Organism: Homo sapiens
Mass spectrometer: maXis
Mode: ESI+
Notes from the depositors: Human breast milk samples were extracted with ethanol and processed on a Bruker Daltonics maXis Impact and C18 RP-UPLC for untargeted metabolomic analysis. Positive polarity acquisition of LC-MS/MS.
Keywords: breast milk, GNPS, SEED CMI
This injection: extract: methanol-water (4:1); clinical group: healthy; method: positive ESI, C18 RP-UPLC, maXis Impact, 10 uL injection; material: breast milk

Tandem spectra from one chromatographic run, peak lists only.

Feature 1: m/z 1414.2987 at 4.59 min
strong (>30%): 183.148 185.163 211.141 213.162 310.212 311.215 423.295 552.312 1361.519 1414.302
medium (5-30%): 226.117 395.300 453.243 454.246 682.881 762.456 862.483 1361.262

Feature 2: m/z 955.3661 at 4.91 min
strong (>30%): 136.076 169.132 183.150 211.143 226.117 233.131 245.128 324.230 436.250 453.243 511.290 716.366
medium (5-30%): 115.087 184.152 198.125 340.161 624.365 629.320

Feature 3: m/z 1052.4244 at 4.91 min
strong (>30%): 183.149 198.123 211.144 217.136 226.118 268.166
medium (5-30%): 115.088 169.100 323.176 410.237 422.238 436.252 473.237 500.284 566.326 624.372 716.355 889.546

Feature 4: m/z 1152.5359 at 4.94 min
strong (>30%): 183.149 211.144 226.118 268.166 436.257
medium (5-30%): 115.087 169.099 198.124 227.122 309.160 323.172 327.164 340.161 354.178 410.236 453.243 578.307 624.376

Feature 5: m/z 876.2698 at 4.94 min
strong (>30%): 183.149 211.144 226.118
medium (5-30%): 115.085 136.075 169.134 198.123 227.121 233.130 245.127 261.123 323.171 340.164 354.176 436.253 453.245 507.222 624.371

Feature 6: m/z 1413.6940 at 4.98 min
strong (>30%): 211.142 226.118 268.165
medium (5-30%): 136.076 169.096 183.148 198.124 282.181 323.170 367.233 410.240 436.254 453.246 473.240 480.319 511.290 578.298 624.369

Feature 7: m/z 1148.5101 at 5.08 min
strong (>30%): 183.149 211.142 226.119 436.255
medium (5-30%): 115.085 129.103 197.128 198.123 217.132 268.167 309.156 318.145 354.173 367.235 410.240 453.238 473.237 480.315

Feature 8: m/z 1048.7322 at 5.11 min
strong (>30%): 183.149 211.144 226.119
medium (5-30%): 115.089 136.075 198.125 217.133 227.120 323.174 340.161 367.232 436.253 453.241 473.241 578.294 624.381 677.397 697.364

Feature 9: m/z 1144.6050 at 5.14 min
strong (>30%): 183.148 211.144 226.118 624.371
medium (5-30%): 169.132 197.130 198.121 203.119 227.119 309.158 323.171 327.166 367.234 426.238 436.254 470.247 511.289 1059.621

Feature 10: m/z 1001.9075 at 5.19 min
strong (>30%): 183.150 198.122 211.142 226.118 323.172 354.179
medium (5-30%): 136.075 169.132 199.107 226.159 245.127 261.122 268.128 268.166 340.182 436.249 480.318 624.368

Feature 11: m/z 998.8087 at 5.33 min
strong (>30%): 211.142 226.117
medium (5-30%): 110.072 183.147 198.128 217.137 227.109 252.110 268.130 323.172 339.200 354.181 366.145 410.237 437.207 453.244 529.297 624.374

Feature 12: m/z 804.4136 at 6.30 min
strong (>30%): 339.288 558.320
medium (5-30%): 143.034 152.129 188.087 245.218 295.085 323.189 340.292 341.295 358.845 499.976 540.297 559.324 571.348 588.324 606.331 640.464

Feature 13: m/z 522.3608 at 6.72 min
strong (>30%): 184.072
medium (5-30%): 104.109 124.997 169.021 185.074 186.996 217.081 233.029 339.288 362.203 367.221 463.017 506.021 522.353
weak (<5%): 174.941 266.867 297.031 447.495

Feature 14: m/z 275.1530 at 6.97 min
strong (>30%): 275.154
medium (5-30%): 239.132 257.144
weak (<5%): 84.959 95.063 128.985 143.015 144.974 158.072 174.944 179.059 193.075 227.028 238.821 240.124 256.264 258.149 259.155

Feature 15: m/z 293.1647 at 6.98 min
strong (>30%): 257.143 275.153 293.164
medium (5-30%): 124.091 238.920 239.132 258.154 276.158
weak (<5%): 116.981 133.017 146.993 167.019 181.064 192.059 261.220 276.196 278.206 291.184

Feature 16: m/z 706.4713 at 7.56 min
strong (>30%): 184.074
medium (5-30%): 126.054 184.987 247.202 291.230 292.242 330.003 335.065 337.097 338.109 344.025 364.739 365.105 399.297 457.053 478.891 527.740 629.324

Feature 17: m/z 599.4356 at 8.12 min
strong (>30%): 337.206
medium (5-30%): 319.197 338.210 355.216
weak (<5%): 320.201 321.230 323.191 337.284 341.173 356.218 548.844

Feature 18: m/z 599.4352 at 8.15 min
strong (>30%): 337.206
medium (5-30%): 184.072 319.192 320.199 337.155 338.206 355.216 356.222
weak (<5%): 109.104 139.056 147.002 186.953 193.084 319.244 335.171 337.112 339.203 506.353

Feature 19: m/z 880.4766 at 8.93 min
strong (>30%): 305.979 306.983 880.479
medium (5-30%): 104.116 149.158 268.005 283.020 285.003 289.987 303.987 437.356 502.332 558.241 601.523 602.530 603.541 604.552 705.540

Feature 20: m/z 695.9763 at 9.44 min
strong (>30%): 87.047 99.082 117.093 181.040 184.078 341.196 417.252 475.313 514.460 533.330 591.368 638.607 649.411 649.441 650.437
medium (5-30%): 234.189 255.233 615.512

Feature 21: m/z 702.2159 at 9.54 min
strong (>30%): 184.074 223.065 299.062 355.072 359.030
medium (5-30%): 167.055 224.067 225.046 281.051 285.010 339.290 356.073 357.069 360.028 371.101 373.078 429.089 430.093

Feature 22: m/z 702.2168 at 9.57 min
strong (>30%): 184.074 223.065 285.010 299.061 355.071 356.072 359.030
medium (5-30%): 225.043 281.053 300.063 303.021 339.293 341.018 357.069 360.033 371.103 373.085 429.088

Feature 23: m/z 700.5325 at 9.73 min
strong (>30%): 184.075 337.275 339.289 364.258
medium (5-30%): 135.116 223.066 266.285 279.271 313.271 338.275 340.300 355.073 359.031 365.266 371.098 445.119 560.516 561.531

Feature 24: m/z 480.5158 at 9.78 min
strong (>30%): 480.518
medium (5-30%): 228.233 253.046 256.266
weak (<5%): 205.956 257.282 299.059 311.116 337.102 337.274 350.866 371.096 397.172

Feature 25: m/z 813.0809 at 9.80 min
strong (>30%): 184.073
medium (5-30%): 108.084 117.091 157.119 175.135 185.080 233.175 291.213 389.255 447.292 505.334 563.375 621.418 677.450 679.459 680.465 793.534 795.559

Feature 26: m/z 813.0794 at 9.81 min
strong (>30%): 184.074
medium (5-30%): 117.090 175.135 185.079 233.181 389.252 390.258 425.316 447.291 483.358 505.327 563.390 621.414 679.462 680.482 737.497 795.542 796.537

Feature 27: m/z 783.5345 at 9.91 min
strong (>30%): 184.073
medium (5-30%): 157.123 175.134 200.119 203.126 417.235 475.286 476.289 533.329 534.342 649.414 707.448
weak (<5%): 117.093 176.138 185.075 473.266 650.408 706.455

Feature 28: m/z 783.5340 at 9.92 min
strong (>30%): 184.073
medium (5-30%): 117.091 121.099 157.121 175.138 203.129 233.184 417.245 473.282 475.283 533.331 649.418 650.420 706.435 707.453 708.459 762.513 765.501

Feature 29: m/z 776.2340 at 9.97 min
strong (>30%): 299.063 355.071 359.030
medium (5-30%): 167.057 223.065 225.045 281.051 285.011 300.064 341.025 356.071 357.069 360.029 361.031 371.104 372.099 373.081 429.089

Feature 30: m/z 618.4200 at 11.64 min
strong (>30%): 455.990 475.990 540.012
medium (5-30%): 125.990 173.996 208.966 229.935 230.964 283.173 299.011 329.974 436.044 456.136 573.371
